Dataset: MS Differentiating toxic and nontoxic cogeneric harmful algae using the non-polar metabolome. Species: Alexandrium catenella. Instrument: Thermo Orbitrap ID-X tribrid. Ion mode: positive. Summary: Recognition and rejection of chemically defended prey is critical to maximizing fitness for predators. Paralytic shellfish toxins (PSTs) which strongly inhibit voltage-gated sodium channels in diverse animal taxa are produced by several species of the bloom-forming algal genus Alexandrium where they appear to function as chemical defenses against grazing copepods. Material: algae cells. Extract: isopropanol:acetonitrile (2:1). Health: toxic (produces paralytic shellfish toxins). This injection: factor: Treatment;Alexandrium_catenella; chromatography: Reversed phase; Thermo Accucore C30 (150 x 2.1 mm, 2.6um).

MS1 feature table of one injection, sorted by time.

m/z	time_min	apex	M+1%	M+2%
954.754	7.55	1.7e6	60	-
934.844	7.55	1.4e6	55	-
1818.461	7.55	1.3e6	43	-
1843.467	7.55	7.9e5	-	-
948.859	7.55	7.4e5	-	-
918.812	7.55	6.3e5	57	-
864.765	7.56	4.4e6	56	-
980.770	7.56	2.8e6	54	-
371.316	7.56	1.4e6	-	-
1451.402	7.56	1.2e6	112	-
838.749	7.56	9.5e5	70	-
895.736	7.56	4.9e5	-	-
1538.185	7.56	4.5e5	-	-
1290.406	7.56	4.3e5	-	-
795.648	7.56	3.2e6	67	16
1715.412	7.56	2.9e6	-	-
818.724	7.56	2.6e6	60	-
1713.397	7.56	1.8e6	90	-
870.776	7.56	1.2e6	-	-
1044.801	7.56	1.0e6	-	-
1563.351	7.56	8.5e5	134	-
1720.367	7.56	7.5e5	-	-
1592.178	7.56	7.3e5	-	-
930.755	7.56	6.3e5	84	-
1765.428	7.57	3.0e6	-	-
1739.413	7.57	2.8e6	147	104
896.792	7.57	1.9e6	55	-
1619.325	7.57	1.9e6	44	29
846.754	7.57	9.9e5	63	-
882.737	7.57	8.2e5	-	-
1291.406	7.57	7.5e5	102	83
1744.369	7.57	7.1e5	114	-
549.488	7.57	4.3e5	-	-
1470.077	7.57	4.2e5	82	-
1587.350	7.58	1.8e6	114	62
1618.321	7.58	1.2e6	-	-
595.472	7.58	9.5e5	-	-
1539.188	7.58	5.7e5	-	-
823.682	7.58	5.6e5	-	-
1689.397	7.59	3.6e6	115	82
1668.337	7.59	3.4e6	135	59
896.770	7.59	3.2e6	62	-
495.441	7.59	1.6e6	40	-
1695.356	7.59	1.2e6	-	-
1612.354	7.59	9.6e5	-	-
1694.353	7.59	6.9e5	-	-
1572.147	7.59	6.2e5	-	-
821.654	7.59	5.1e5	-	-
833.820	7.59	4.0e5	-	-
828.708	7.60	2.3e6	64	-
752.677	7.60	1.8e6	49	26
726.661	7.60	1.5e6	42	-
882.755	7.60	1.4e6	69	-
1642.321	7.60	1.4e6	115	82
881.734	7.60	1.1e6	-	-
895.759	7.60	1.1e6	-	-
938.781	7.60	1.0e6	49	-
898.749	7.60	1.0e6	62	-
861.637	7.60	1.0e6	48	-
913.651	7.60	8.8e5	-	-
802.692	7.61	1.5e6	39	-
901.748	7.61	7.1e5	-	-
1026.812	7.61	5.6e5	-	-
1721.370	7.62	8.5e5	-	-
1458.077	7.62	8.2e5	-	-
1770.384	7.62	8.0e5	-	-
1668.401	7.62	5.2e5	-	-
1529.102	7.62	4.1e5	-	-
1766.432	7.63	4.0e6	84	-
1716.416	7.63	3.5e6	-	-
1791.444	7.63	2.8e6	158	-
994.786	7.63	1.8e6	-	-
894.812	7.63	1.2e6	43	-
736.718	7.63	8.9e5	47	-
1797.403	7.63	8.8e5	72	-
1772.392	7.63	8.3e5	-	-
897.694	7.64	3.6e6	63	23
920.770	7.64	2.9e6	-	-
922.780	7.64	7.0e5	-	-
1900.454	7.64	5.5e5	-	-
990.839	7.64	4.1e5	-	-
1893.491	7.65	4.5e6	142	90
1843.474	7.65	3.3e6	96	80
1817.460	7.65	3.1e6	163	103
972.783	7.65	2.8e6	-	-
1867.476	7.65	2.7e6	135	83
1919.506	7.65	2.0e6	132	-
1024.833	7.65	1.3e6	-	-
823.823	7.65	6.9e5	-	-
837.839	7.65	5.3e5	-	-
934.787	7.65	4.8e5	-	-
995.781	7.66	2.2e6	-	-
948.802	7.66	1.5e6	62	-
998.818	7.66	1.3e6	-	-
1849.433	7.66	8.0e5	69	-
1009.797	7.66	7.5e5	-	-
1433.142	7.66	6.4e5	109	-
1873.435	7.66	5.8e5	-	-
822.755	7.66	4.6e5	-	-
904.739	7.67	1.6e6	59	28
1001.836	7.67	1.3e6	-	-
910.807	7.67	1.3e6	53	-
1899.450	7.67	1.0e6	-	-
963.684	7.67	5.5e5	-	-
1742.431	7.67	2.0e6	-	-
772.649	7.67	1.9e6	59	-
878.724	7.67	1.8e6	-	-
1365.425	7.67	1.3e6	103	54
1364.425	7.67	8.1e5	-	-
1011.820	7.67	5.8e5	-	-
1822.414	7.67	5.4e5	142	82
1496.093	7.67	5.2e5	-	-
1456.036	7.67	3.8e5	-	-
1768.446	7.68	3.3e6	78	-
778.692	7.68	2.0e6	50	-
1527.420	7.68	1.8e6	56	-
1773.403	7.68	1.1e6	54	-
1525.421	7.68	9.8e5	104	-
1799.418	7.68	7.6e5	-	-
1697.371	7.68	6.0e5	-	-
848.770	7.68	5.6e5	-	-
957.774	7.68	5.1e5	-	-
1746.380	7.68	4.7e5	-	-
870.755	7.69	3.6e6	71	21
821.663	7.69	2.8e6	62	16
1132.854	7.69	1.9e6	81	-
1641.397	7.69	1.8e6	108	-
1667.412	7.69	1.6e6	139	-
458.420	7.69	6.2e5	-	-
1158.869	7.69	4.5e5	-	-
1748.394	7.69	4.1e5	-	-
854.723	7.70	3.6e6	51	-
1572.124	7.70	3.6e6	117	64
1433.015	7.70	1.5e6	128	-
1458.077	7.70	1.2e6	101	56
1616.385	7.70	6.3e5	-	-
880.739	7.71	2.4e6	56	22
923.710	7.72	3.7e6	63	30
1793.456	7.72	3.0e6	141	-
1743.443	7.72	2.4e6	144	-
949.726	7.72	1.7e6	85	-
1875.451	7.72	5.2e5	-	-
1845.489	7.73	3.9e6	91	65
824.734	7.73	1.5e6	-	-
973.805	7.73	1.4e6	62	-
769.712	7.73	9.3e5	-	-
856.730	7.74	5.7e5	-	-
1022.817	7.75	3.4e6	81	-
1717.428	7.75	2.7e6	119	-
1971.538	7.75	2.6e6	132	91
1025.836	7.75	2.5e6	-	-
1691.413	7.75	2.4e6	113	-
1009.796	7.75	1.4e6	68	-
952.797	7.75	1.2e6	68	-
1850.490	7.75	6.8e5	-	-
1566.370	7.75	6.3e5	-	-
999.741	7.76	4.1e6	65	34
836.770	7.76	3.4e6	71	20
173.448	7.76	2.2e6	-	-
1050.848	7.76	2.0e6	46	-
623.503	7.76	1.6e6	60	-
1951.480	7.76	1.3e6	64	-
745.632	7.76	1.0e6	-	-
975.821	7.76	8.8e5	-	-
495.441	7.76	8.7e5	-	-
977.400	7.76	7.1e5	-	-
960.254	7.76	7.0e5	-	-
1924.462	7.76	6.7e5	146	-
982.785	7.76	6.1e5	-	-
771.648	7.76	5.4e5	-	-
824.771	7.77	2.4e6	70	-
850.786	7.77	1.9e6	78	-
1893.492	7.77	1.1e6	170	-
989.700	7.77	6.9e5	-	-
173.449	7.78	2.2e6	-	-
987.821	7.78	2.1e6	-	-
986.817	7.78	2.1e6	-	-
1592.385	7.78	1.1e6	41	-
1868.478	7.78	1.0e6	-	-
672.596	7.78	9.9e5	-	-
338.342	7.78	5.3e5	-	-
1770.463	7.78	2.7e6	53	-
1134.870	7.78	1.6e6	64	41
1010.817	7.78	1.1e6	-	-
909.766	7.78	5.7e5	-	-
1819.475	7.79	4.5e6	-	-
924.802	7.79	1.9e6	81	-
547.472	7.79	5.0e5	-	-
1693.428	7.80	4.2e6	108	73
1719.443	7.80	3.8e6	125	80
1472.093	7.80	1.4e6	78	51
1823.489	7.80	1.0e6	-	-
1438.444	7.80	1.0e6	123	-
910.786	7.80	8.8e5	53	-
1824.431	7.80	7.4e5	176	-
921.695	7.80	5.5e5	-	-
1643.413	7.81	3.2e6	115	67
1617.397	7.81	2.0e6	137	67
1599.439	7.81	1.0e6	95	-
1591.382	7.81	7.6e5	-	-
